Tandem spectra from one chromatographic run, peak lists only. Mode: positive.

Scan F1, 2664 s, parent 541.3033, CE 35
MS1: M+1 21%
mz, rel_int
190.9506, 6
409.3345, 7
419.4079, 4
478.5357, 5
479.3921, 5
481.5650, 8
497.2856, 25
505.3388, 11
523.2083, 100
524.2554, 8

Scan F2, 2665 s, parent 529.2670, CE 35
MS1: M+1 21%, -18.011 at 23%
mz, rel_int
335.0581, 21
392.2916, 17
443.1242, 9
471.3040, 8
484.2606, 8
485.4194, 47
493.2187, 9
511.2234, 100
513.4662, 8
514.5169, 14

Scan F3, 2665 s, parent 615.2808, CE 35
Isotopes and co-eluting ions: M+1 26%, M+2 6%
mz, rel_int
439.2239, 5
571.2537, 7
597.3200, 100

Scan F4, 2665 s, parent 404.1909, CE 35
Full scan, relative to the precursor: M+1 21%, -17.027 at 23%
mz, rel_int
278.0993, 32
315.9710, 54
358.1530, 44
361.4004, 34
369.2390, 33
385.0845, 40
386.0481, 100
387.2172, 84
388.8790, 52
395.0928, 78

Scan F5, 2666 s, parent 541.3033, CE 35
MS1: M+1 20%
mz, rel_int
379.3278, 11
386.4642, 6
393.3251, 8
451.1907, 11
481.2478, 7
497.3200, 23
499.2404, 12
523.3478, 100
524.1039, 9
526.2669, 8

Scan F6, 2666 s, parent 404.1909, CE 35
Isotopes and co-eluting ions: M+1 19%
mz, rel_int
269.2381, 31
270.8032, 37
282.1726, 31
310.2489, 25
330.3653, 40
344.2191, 39
376.1399, 52
386.2331, 100
387.1763, 72
395.6839, 47

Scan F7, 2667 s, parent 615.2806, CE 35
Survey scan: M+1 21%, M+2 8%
mz, rel_int
439.2343, 8
597.3404, 100

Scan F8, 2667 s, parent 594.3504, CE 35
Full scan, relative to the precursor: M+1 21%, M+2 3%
mz, rel_int
501.1536, 7
541.0453, 5
543.0790, 100

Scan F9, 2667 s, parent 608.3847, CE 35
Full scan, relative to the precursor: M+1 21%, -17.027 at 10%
mz, rel_int
271.1010, 69
325.1150, 25
447.3126, 16
459.0591, 17
518.2402, 38
545.2140, 26
561.0128, 26
573.0563, 18
591.1307, 47
592.2781, 100

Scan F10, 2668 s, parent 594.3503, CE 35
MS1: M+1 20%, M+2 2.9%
mz, rel_int
369.0807, 5
501.1396, 8
541.0663, 5
542.4435, 11
543.1135, 100

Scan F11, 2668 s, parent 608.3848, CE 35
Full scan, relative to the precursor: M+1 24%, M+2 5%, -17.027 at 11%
mz, rel_int
229.1413, 14
271.0214, 20
433.3417, 13
447.2173, 14
518.3464, 43
528.0447, 13
553.1265, 14
565.2314, 14
591.3121, 100
592.3471, 90

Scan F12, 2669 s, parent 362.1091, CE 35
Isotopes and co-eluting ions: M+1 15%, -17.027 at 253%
mz, rel_int
274.2685, 37
283.1667, 22
290.0097, 26
292.0757, 31
302.1622, 66
316.2419, 51
326.1940, 22
344.2996, 100
345.2171, 29
352.8040, 44

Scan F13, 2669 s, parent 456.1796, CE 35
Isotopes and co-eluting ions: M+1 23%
mz, rel_int
148.9667, 4
179.0068, 22
308.0868, 100
309.1360, 24
327.0546, 39
381.2224, 5
438.1584, 47

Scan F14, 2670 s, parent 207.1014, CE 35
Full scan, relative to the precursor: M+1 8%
mz, rel_int
151.0468, 5
175.0372, 15
176.0208, 100
177.0483, 15
179.0916, 8
192.0700, 15

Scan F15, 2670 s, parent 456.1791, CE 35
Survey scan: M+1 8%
mz, rel_int
148.9107, 4
179.0304, 23
308.0339, 100
309.1438, 22
327.0806, 42
381.2191, 6
438.2298, 48

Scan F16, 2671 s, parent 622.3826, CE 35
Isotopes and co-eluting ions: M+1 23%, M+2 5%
mz, rel_int
189.1230, 4
191.0551, 25
235.0141, 27
279.0535, 17
323.0029, 8
367.0759, 11
499.0740, 13
540.3812, 6
541.0956, 100
604.1178, 8

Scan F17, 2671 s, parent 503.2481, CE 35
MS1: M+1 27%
mz, rel_int
311.2569, 22
323.0907, 33
326.7505, 15
328.1846, 19
341.2323, 45
351.1023, 13
459.2977, 23
468.2491, 28
485.2516, 100
486.0093, 26

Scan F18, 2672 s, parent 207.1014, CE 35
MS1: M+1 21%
mz, rel_int
150.9946, 6
175.1380, 17
176.0392, 100
177.0389, 14
179.0370, 9
192.0197, 14

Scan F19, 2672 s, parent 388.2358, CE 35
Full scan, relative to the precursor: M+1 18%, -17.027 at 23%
mz, rel_int
300.0843, 21
315.1347, 20
322.1509, 24
353.0032, 100
356.1085, 24
360.4224, 39
361.1839, 44
370.2516, 47
371.3755, 85
373.7508, 33

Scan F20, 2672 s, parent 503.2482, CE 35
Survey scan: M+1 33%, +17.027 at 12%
mz, rel_int
209.0770, 19
311.2365, 23
323.1248, 100
341.1731, 51
371.0742, 15
443.2371, 30
458.9990, 31
468.4015, 75
485.2626, 73
486.1490, 69

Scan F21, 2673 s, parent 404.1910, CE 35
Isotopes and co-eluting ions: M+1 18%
mz, rel_int
220.8978, 7
227.2595, 8
332.9919, 8
355.3196, 12
359.3028, 10
362.3089, 8
373.1934, 22
377.0193, 27
387.2087, 100
396.0379, 7

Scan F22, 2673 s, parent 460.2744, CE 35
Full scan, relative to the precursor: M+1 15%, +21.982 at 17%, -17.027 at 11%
mz, rel_int
147.0376, 5
190.8517, 5
234.9629, 8
279.0054, 7
322.9056, 8
397.0250, 11
443.0562, 100

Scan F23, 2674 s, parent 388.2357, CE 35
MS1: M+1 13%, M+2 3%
mz, rel_int
260.0116, 8
320.1193, 10
343.1976, 7
350.8638, 18
353.0202, 100
360.2552, 7
361.2975, 12
369.7237, 29
370.6782, 39
371.3458, 18

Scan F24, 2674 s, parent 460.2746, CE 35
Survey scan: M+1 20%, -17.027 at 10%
mz, rel_int
147.0278, 6
190.9344, 6
234.9337, 9
279.0099, 6
322.9776, 7
397.0187, 11
443.1947, 100

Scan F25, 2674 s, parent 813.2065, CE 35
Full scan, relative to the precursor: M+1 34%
mz, rel_int
271.0443, 59
519.0618, 72
609.2625, 7
627.0938, 15
645.1891, 27
651.0701, 56
663.1636, 68
681.0594, 35
777.2599, 13
795.0433, 100

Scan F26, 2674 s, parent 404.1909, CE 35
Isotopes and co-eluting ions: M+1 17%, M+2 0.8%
mz, rel_int
331.2368, 7
334.7593, 14
345.1698, 30
355.1696, 12
359.0739, 16
377.2122, 17
381.7466, 13
387.2178, 100
390.2407, 18
395.9450, 12

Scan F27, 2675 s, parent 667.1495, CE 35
mz, rel_int
287.0607, 100
491.0909, 5
535.1906, 42
623.1165, 7
631.2645, 5
649.1314, 52
650.2949, 6

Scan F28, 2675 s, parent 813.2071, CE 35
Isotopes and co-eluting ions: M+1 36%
mz, rel_int
271.1049, 69
519.1838, 100
609.2056, 6
627.1187, 9
645.2070, 28
651.0715, 79
663.0972, 60
681.2692, 24
777.1957, 11
795.0397, 72

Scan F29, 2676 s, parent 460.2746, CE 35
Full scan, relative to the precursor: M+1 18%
mz, rel_int
146.9899, 6
190.9402, 7
234.9440, 10
279.0239, 7
323.0744, 5
324.1277, 6
397.1458, 9
398.1216, 11
443.1570, 60
444.1593, 100

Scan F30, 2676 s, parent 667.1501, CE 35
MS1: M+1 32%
mz, rel_int
287.0610, 100
491.2095, 5
535.1985, 43
623.1213, 7
649.1962, 38
650.2831, 5

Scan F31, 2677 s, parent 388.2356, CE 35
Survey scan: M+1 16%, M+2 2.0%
mz, rel_int
227.0726, 11
241.2570, 5
254.9485, 5
339.2329, 18
344.0627, 5
354.1549, 100
357.8422, 7
371.1919, 48
380.1012, 20

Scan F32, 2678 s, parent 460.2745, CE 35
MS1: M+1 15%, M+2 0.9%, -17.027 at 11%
mz, rel_int
234.9669, 5
324.1447, 4
397.9179, 13
444.0625, 100

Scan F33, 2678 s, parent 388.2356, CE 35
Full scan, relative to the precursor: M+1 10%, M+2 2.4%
mz, rel_int
209.0463, 20
227.0945, 16
301.1436, 23
316.2340, 11
339.1479, 70
343.0314, 24
345.1113, 15
354.1466, 57
361.3797, 15
371.2231, 100

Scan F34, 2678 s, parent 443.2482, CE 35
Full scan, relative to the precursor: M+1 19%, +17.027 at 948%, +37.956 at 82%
mz, rel_int
147.0556, 71
190.8969, 56
234.9787, 85
279.1017, 54
295.1848, 15
323.1915, 42
340.9989, 27
396.9986, 100
399.3127, 25
425.3193, 23

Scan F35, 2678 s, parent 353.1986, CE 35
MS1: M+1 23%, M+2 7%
mz, rel_int
134.9098, 93
147.0405, 100
179.0598, 29
189.1344, 24
191.1433, 43
223.0453, 41
233.0654, 18
235.0590, 68
325.0360, 23
335.1461, 65

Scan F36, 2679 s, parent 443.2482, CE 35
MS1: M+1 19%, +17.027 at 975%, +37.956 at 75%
mz, rel_int
147.0220, 81
190.9632, 57
234.8672, 96
279.1220, 38
295.0538, 23
323.0374, 37
341.0959, 39
367.0998, 17
396.8755, 100
399.1750, 18

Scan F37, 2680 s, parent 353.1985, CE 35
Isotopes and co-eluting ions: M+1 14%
mz, rel_int
102.9902, 29
134.9826, 50
146.9707, 100
179.0604, 29
189.0154, 24
190.9109, 28
222.9172, 30
235.0083, 54
276.9596, 19
335.2348, 37

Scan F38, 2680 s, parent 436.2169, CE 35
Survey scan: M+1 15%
mz, rel_int
273.8895, 41
286.2109, 29
347.1732, 40
352.3904, 27
360.2063, 29
377.0265, 100
378.3480, 41
392.3237, 25
408.3976, 32
418.2827, 94

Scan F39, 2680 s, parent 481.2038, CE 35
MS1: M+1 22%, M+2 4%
mz, rel_int
423.3221, 100

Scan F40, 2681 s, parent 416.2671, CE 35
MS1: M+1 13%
mz, rel_int
300.3072, 34
302.0962, 64
353.1585, 100
356.2250, 46
357.1637, 89
372.0941, 35
374.3298, 45
393.7997, 63
398.1639, 74
399.4167, 41

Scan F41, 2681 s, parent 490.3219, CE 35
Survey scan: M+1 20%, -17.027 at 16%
mz, rel_int
473.1742, 100

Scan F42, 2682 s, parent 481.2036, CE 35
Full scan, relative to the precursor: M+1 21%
mz, rel_int
423.2336, 100

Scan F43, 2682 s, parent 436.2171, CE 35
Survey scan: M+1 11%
mz, rel_int
225.1531, 23
271.1801, 37
334.2274, 22
348.1879, 38
370.2223, 23
403.3492, 35
408.4973, 100
417.4760, 26
418.2544, 90
421.2461, 46

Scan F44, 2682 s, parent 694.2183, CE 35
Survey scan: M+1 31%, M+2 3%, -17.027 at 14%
mz, rel_int
247.0532, 30
289.0264, 29
339.0409, 32
357.0594, 22
393.0541, 26
424.9924, 20
443.0146, 56
461.1432, 100
479.0145, 50
675.2181, 29

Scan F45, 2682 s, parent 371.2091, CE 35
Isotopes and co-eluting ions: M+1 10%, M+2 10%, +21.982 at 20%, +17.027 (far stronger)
mz, rel_int
104.9769, 13
201.1502, 11
209.1686, 23
254.2793, 12
293.0376, 16
299.2611, 21
310.9675, 12
340.2626, 32
343.2154, 11
353.1660, 100

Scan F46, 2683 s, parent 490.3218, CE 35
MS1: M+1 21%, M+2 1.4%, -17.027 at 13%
mz, rel_int
473.1801, 100

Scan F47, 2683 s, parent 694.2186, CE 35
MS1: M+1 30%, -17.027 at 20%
mz, rel_int
213.0570, 17
247.0669, 28
289.1598, 24
339.0725, 24
357.0312, 19
393.0801, 18
424.9667, 18
443.0887, 49
460.9970, 100
478.8762, 55

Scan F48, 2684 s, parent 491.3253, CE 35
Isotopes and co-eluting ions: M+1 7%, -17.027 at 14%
mz, rel_int
473.5182, 15
474.2177, 100

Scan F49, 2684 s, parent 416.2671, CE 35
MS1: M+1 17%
mz, rel_int
146.9019, 8
335.2490, 9
353.0275, 100
356.4048, 7
372.3918, 11
373.1918, 7
374.9608, 8
387.9456, 13
398.2548, 19
401.0894, 12

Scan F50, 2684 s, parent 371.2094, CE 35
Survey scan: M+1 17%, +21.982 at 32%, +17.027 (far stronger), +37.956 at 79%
mz, rel_int
161.0063, 14
191.0814, 25
209.0870, 42
311.1057, 28
326.1155, 33
339.2361, 26
344.2174, 21
353.1276, 100
355.0669, 24
357.1037, 16

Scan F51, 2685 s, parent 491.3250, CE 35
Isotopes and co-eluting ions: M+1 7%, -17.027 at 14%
mz, rel_int
474.1667, 100

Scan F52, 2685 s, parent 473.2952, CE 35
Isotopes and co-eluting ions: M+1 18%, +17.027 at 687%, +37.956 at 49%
mz, rel_int
147.0378, 89
177.0054, 100
221.0556, 51
265.0850, 69
309.1461, 63
326.0824, 46
353.1783, 34
385.1838, 82
429.2123, 82
455.0924, 53

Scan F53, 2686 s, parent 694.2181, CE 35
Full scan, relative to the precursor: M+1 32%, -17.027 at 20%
mz, rel_int
247.0291, 39
289.0734, 29
339.0922, 21
356.9141, 21
392.9457, 27
425.0663, 17
443.0295, 54
461.0093, 100
462.0784, 24
478.9113, 67

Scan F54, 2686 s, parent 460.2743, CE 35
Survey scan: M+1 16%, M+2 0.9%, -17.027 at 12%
mz, rel_int
325.1676, 4
398.9806, 11
444.3947, 11
445.2421, 100

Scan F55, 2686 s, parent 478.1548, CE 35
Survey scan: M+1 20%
mz, rel_int
213.1122, 37
331.1488, 69
412.3278, 33
446.4353, 20
449.8595, 31
450.4732, 28
451.3193, 18
459.2271, 38
460.1913, 100
469.4278, 19

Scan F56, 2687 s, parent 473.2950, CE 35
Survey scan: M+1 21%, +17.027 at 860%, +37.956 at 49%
mz, rel_int
146.9755, 100
177.0583, 76
221.0663, 63
265.0864, 48
297.1391, 22
309.1884, 36
353.1180, 21
385.1438, 77
429.1756, 72
454.9752, 21

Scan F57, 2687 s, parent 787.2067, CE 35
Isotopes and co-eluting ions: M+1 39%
mz, rel_int
287.1091, 100
317.1194, 10
321.0959, 7
329.1251, 15
339.1322, 65
449.0669, 82
479.1967, 8
624.6540, 6
625.2881, 17
769.3208, 7

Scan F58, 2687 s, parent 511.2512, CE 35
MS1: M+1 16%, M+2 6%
mz, rel_int
263.0393, 100
349.2412, 86
421.9560, 20
440.1135, 19
467.4057, 73
475.1276, 27
478.1183, 29
479.3044, 17
493.2269, 80
494.0992, 24

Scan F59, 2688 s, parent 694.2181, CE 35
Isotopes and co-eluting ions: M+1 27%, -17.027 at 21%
mz, rel_int
247.0718, 30
289.1169, 29
338.9534, 28
356.8817, 21
392.9664, 21
425.0205, 21
442.9872, 44
460.9902, 100
462.1330, 18
478.9301, 65

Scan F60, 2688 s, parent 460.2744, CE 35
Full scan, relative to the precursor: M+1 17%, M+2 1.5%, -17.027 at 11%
mz, rel_int
399.0714, 10
444.1870, 5
445.1446, 100

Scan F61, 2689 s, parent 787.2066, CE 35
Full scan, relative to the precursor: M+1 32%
mz, rel_int
287.0413, 100
317.1920, 10
321.0847, 7
329.0214, 13
339.0281, 61
431.1560, 5
449.0710, 74
479.1415, 7
607.3079, 4
625.1544, 22

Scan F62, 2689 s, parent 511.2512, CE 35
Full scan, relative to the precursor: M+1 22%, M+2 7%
mz, rel_int
263.1245, 54
295.2434, 26
331.0983, 16
349.3103, 54
446.5092, 23
451.1385, 18
453.3386, 29
475.2233, 39
479.5340, 32
493.3217, 100

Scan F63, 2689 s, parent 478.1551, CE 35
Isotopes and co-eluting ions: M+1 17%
mz, rel_int
224.1890, 26
271.2465, 28
289.0764, 22
331.3789, 46
380.1928, 50
450.2041, 38
459.4468, 52
460.2176, 100
461.0985, 58
469.4019, 31

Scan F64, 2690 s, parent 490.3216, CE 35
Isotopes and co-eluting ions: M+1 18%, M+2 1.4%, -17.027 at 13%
mz, rel_int
475.2242, 100

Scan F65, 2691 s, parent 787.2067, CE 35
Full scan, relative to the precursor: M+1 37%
mz, rel_int
287.0275, 100
288.1317, 72
317.1272, 18
339.0366, 50
339.9893, 33
449.2144, 59
450.2093, 77
608.1283, 17
626.0153, 52
769.9344, 17

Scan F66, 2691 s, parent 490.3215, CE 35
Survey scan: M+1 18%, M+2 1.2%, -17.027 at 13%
mz, rel_int
475.1255, 100

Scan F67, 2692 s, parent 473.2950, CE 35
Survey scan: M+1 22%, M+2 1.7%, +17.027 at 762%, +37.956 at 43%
mz, rel_int
147.0603, 20
177.1632, 12
177.9422, 11
309.2365, 19
327.1858, 100
345.0477, 25
386.2691, 19
430.1716, 13
443.1195, 13
456.2193, 16

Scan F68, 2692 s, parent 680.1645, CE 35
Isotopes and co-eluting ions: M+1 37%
mz, rel_int
212.1085, 4
231.0637, 9
315.9955, 5
334.1876, 5
395.0111, 100
498.1072, 14
516.0668, 22

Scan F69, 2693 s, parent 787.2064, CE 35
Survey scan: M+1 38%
mz, rel_int
287.0300, 100
288.1664, 85
329.1131, 20
330.0790, 19
339.0481, 52
340.1855, 46
449.0097, 88
450.0670, 70
626.0768, 31
770.4649, 25

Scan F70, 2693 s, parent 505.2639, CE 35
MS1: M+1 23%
mz, rel_int
309.1642, 13
351.1620, 14
373.3010, 38
440.7092, 16
443.3820, 20
459.2461, 21
461.3468, 18
473.2390, 51
474.2938, 80
487.2356, 100

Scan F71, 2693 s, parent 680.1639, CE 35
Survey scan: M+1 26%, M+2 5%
mz, rel_int
211.9180, 4
231.1869, 10
315.9250, 5
334.0699, 5
395.1678, 100
498.0614, 15
516.0366, 21

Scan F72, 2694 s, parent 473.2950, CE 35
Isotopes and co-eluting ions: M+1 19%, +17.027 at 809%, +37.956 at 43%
mz, rel_int
146.9909, 20
177.0764, 20
265.0748, 15
309.1262, 17
327.1852, 100
345.0587, 18
386.3135, 17
430.0548, 27
443.1539, 19
456.1818, 22

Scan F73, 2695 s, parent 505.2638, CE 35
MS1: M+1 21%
mz, rel_int
256.7524, 10
353.0286, 13
373.1584, 53
383.3489, 10
438.8428, 23
461.0890, 51
469.8525, 19
474.3046, 29
487.2965, 100
488.9941, 10

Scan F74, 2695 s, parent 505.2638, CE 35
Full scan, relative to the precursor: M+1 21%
mz, rel_int
332.9399, 26
341.1682, 27
344.3116, 25
353.0510, 27
418.3120, 44
453.1163, 53
462.6790, 29
471.2947, 21
488.3042, 100
489.3853, 62

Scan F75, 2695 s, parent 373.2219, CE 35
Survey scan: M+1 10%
mz, rel_int
119.0723, 10
133.0609, 4
134.9953, 15
175.1640, 16
193.1394, 23
211.1032, 100

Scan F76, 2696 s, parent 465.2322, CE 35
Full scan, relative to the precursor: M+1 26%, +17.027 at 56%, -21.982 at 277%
mz, rel_int
303.0876, 7
407.2929, 100
408.3212, 8

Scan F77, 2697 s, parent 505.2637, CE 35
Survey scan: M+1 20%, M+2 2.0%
mz, rel_int
240.1931, 99
348.3835, 53
374.3842, 74
430.3760, 55
452.6520, 68
460.7472, 83
474.3539, 51
488.3629, 100
489.3109, 47
497.7383, 70

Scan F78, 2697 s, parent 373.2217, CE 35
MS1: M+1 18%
mz, rel_int
119.0911, 11
132.9944, 4
135.0009, 18
175.1195, 15
193.0915, 27
211.0579, 100

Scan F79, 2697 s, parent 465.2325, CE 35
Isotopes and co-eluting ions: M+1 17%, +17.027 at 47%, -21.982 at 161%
mz, rel_int
407.2730, 100
408.2635, 8

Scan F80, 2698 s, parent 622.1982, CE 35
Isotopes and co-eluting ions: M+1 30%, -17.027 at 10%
mz, rel_int
181.0805, 76
205.1126, 79
230.9812, 94
247.1000, 62
249.0382, 54
289.1452, 59
389.1061, 100
392.9700, 78
406.4524, 47
407.0997, 97

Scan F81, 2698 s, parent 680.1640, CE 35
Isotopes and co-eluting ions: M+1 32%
mz, rel_int
212.0490, 6
230.9779, 11
316.1896, 5
334.1239, 5
395.0388, 100
396.0769, 35
498.1447, 12
499.1061, 6
516.0316, 24
517.1064, 9

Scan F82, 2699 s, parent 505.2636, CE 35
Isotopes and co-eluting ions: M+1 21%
mz, rel_int
175.9595, 5
345.2455, 7
378.2154, 7
443.1869, 6
449.0719, 9
454.1697, 13
463.2297, 25
471.0429, 21
475.0268, 6
489.0946, 100

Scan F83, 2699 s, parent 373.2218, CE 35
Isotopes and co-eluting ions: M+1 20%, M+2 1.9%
mz, rel_int
120.0568, 6
134.9483, 9
136.1694, 15
175.1910, 8
176.1936, 13
193.1416, 11
194.1504, 19
211.0509, 42
212.0836, 100

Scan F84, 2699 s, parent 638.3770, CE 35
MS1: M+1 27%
mz, rel_int
190.9584, 8
235.0204, 9
279.0309, 9
322.9811, 7
367.0060, 5
543.0325, 10
585.1137, 100

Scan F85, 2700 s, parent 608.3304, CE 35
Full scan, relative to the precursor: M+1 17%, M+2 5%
mz, rel_int
191.0837, 6
235.0389, 7
248.9512, 5
279.1071, 5
293.0229, 5
512.8817, 4
527.0578, 5
554.2928, 12
555.0010, 100
590.2767, 7

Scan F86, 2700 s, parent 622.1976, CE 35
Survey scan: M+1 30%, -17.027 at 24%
mz, rel_int
181.1068, 38
205.0049, 54
230.9733, 84
247.0868, 50
249.0586, 33
289.1246, 53
388.9689, 100
393.0460, 65
406.9593, 99
424.8034, 31

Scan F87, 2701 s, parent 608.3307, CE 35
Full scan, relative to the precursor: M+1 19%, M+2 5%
mz, rel_int
191.0424, 4
235.0598, 6
248.9924, 5
278.9136, 4
293.0314, 4
527.0861, 4
555.0229, 100
590.3297, 5

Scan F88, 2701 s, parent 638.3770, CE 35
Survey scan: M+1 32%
mz, rel_int
190.9724, 7
235.0177, 8
278.8455, 8
323.0112, 7
543.1334, 8
585.0720, 100

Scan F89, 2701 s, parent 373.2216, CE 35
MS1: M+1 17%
mz, rel_int
118.9685, 7
120.0546, 7
134.9704, 9
136.0320, 11
175.0618, 5
176.2007, 18
193.2282, 13
194.2068, 24
211.0650, 53
212.1266, 100

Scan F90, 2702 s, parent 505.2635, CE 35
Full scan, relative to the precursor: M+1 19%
mz, rel_int
327.1988, 9
345.1115, 9
375.1932, 6
403.1075, 5
453.7792, 5
463.3731, 26
471.0934, 22
471.8008, 6
489.1723, 100
497.8060, 8

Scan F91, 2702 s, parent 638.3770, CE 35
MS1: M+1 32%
mz, rel_int
191.0309, 4
235.0200, 6
278.8396, 6
280.0151, 5
323.9861, 5
543.9543, 8
586.0680, 100
621.2949, 5

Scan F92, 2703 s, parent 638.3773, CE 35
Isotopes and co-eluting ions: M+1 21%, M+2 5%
mz, rel_int
191.0332, 4
234.9074, 5
278.8732, 4
544.2074, 5
586.0439, 100
621.2514, 5

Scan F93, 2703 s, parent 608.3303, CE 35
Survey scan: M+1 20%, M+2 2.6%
mz, rel_int
191.0508, 4
528.0925, 5
555.2856, 16
555.9407, 100
591.2194, 6

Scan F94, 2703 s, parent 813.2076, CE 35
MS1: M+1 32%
mz, rel_int
271.0622, 51
272.0866, 27
433.1526, 5
434.2255, 6
519.1014, 58
520.1827, 100
651.3548, 44
652.2330, 68

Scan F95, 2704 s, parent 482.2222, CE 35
mz, rel_int
321.2096, 48
333.3212, 31
334.0715, 31
338.3441, 41
339.0436, 67
423.4079, 40
424.2562, 100
452.3599, 14
454.2130, 10
464.1917, 52

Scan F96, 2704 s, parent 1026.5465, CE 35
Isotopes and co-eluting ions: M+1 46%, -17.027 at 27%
mz, rel_int
565.2217, 44
729.1271, 36
760.8168, 91
876.5101, 49
893.9734, 100
894.6809, 76
895.4188, 64
939.6527, 89
989.8105, 49
1008.2111, 69

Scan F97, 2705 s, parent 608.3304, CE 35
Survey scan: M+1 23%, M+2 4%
mz, rel_int
191.1092, 5
234.9394, 6
294.0907, 4
467.9782, 4
513.0269, 4
514.0298, 5
528.0076, 7
555.5244, 55
556.2156, 100
591.2743, 7

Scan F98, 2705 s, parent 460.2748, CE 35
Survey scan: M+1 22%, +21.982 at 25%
mz, rel_int
147.0179, 6
191.0516, 6
234.9986, 8
279.0278, 7
323.0265, 8
397.0643, 16
443.0870, 100

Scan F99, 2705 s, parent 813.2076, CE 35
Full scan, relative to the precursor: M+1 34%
mz, rel_int
271.0555, 49
272.0798, 34
434.1371, 5
519.1393, 58
520.1137, 100
651.2729, 32
652.1127, 72

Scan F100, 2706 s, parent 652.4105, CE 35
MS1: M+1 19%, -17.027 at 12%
mz, rel_int
561.1548, 25
635.0850, 100

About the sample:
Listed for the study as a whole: Petroselinum crispum, blank sample
MS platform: LTQ-FT (Thermo Fisher Scientific)
This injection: tissue: shoot; treatment: greenhouse grown; cultivar: Paramount; organism: Petroselinum crispum
Project: LC-MS analysis of parsley
Accession: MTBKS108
